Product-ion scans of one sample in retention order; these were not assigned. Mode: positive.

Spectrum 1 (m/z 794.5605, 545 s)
794.5598 100
792.6534 2
792.5855 2
791.5792 3
624.5222 1
544.3593 1
184.0528 18
178.0850 2
132.0753 10
104.0767 19

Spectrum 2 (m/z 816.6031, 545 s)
816.6011 100
814.5859 2
800.5989 4
799.5964 16
798.5887 29
746.4958 2
745.4855 3
184.0518 5
132.0753 8
104.0768 17

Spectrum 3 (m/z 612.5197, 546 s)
612.5193 100
610.5044 3
298.1975 5
297.1940 24
257.2328 4
239.2206 4
195.1548 8
177.1424 6
144.0768 3
84.9952 19

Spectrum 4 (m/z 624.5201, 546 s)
624.5203 23
622.0288 100
558.0149 4
540.0038 12
477.9857 5
475.9900 3
455.9829 2
393.9638 2
207.1554 3
165.1410 3

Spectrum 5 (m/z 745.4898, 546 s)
745.4890 100
687.4846 1
496.2927 3
495.2910 11
493.2734 4
492.2614 1
491.2587 8
428.3703 2
311.2469 2
184.0520 6

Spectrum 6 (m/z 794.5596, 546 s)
794.5607 100
792.6548 4
792.5981 2
791.5916 4
543.2943 5
494.2758 4
493.2742 11
184.0527 22
132.0764 6
104.0770 19

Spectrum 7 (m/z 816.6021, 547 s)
816.6034 100
814.5862 4
800.6036 4
799.5955 15
798.5930 26
746.4974 3
745.4898 5
184.0534 5
132.0755 9
104.0769 19

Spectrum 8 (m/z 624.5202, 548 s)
624.5204 29
622.0290 100
558.0162 4
540.0047 13
477.9863 5
475.9884 3
393.9630 3
207.1555 4
189.1434 2
165.1410 3

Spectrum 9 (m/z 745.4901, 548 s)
745.4893 100
496.2883 1
495.2869 3
494.2778 7
493.2737 21
491.2595 2
429.3690 1
428.3696 3
309.2343 2
184.0527 6

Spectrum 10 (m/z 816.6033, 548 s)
816.6010 100
814.5806 6
799.5955 17
798.5906 24
760.5353 7
746.4950 6
745.4892 11
184.0523 6
132.0758 9
104.0766 21

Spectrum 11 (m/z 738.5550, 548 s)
558.4853 47
540.4760 34
522.4660 31
394.3241 26
376.3130 32
280.2503 67
278.2345 24
261.2256 23
260.2224 100
243.1944 33

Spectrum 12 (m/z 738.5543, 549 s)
558.4852 39
540.4758 32
522.4634 26
394.3237 21
376.3126 28
280.2504 59
278.2342 27
261.2250 22
260.2221 100
243.1950 33

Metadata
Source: Sarcophyton glaucum
MS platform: maXis
This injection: latitude and longitude as deposited: 7.31 N, 134.52 E; method: C18 reverse phase, ESI positive, maXis; extract: dichloromethane-methanol (1:1); genotype: clade D; material: soft coral tissue, dried
Study: Sarcophyton coral samples from Palau
Accession: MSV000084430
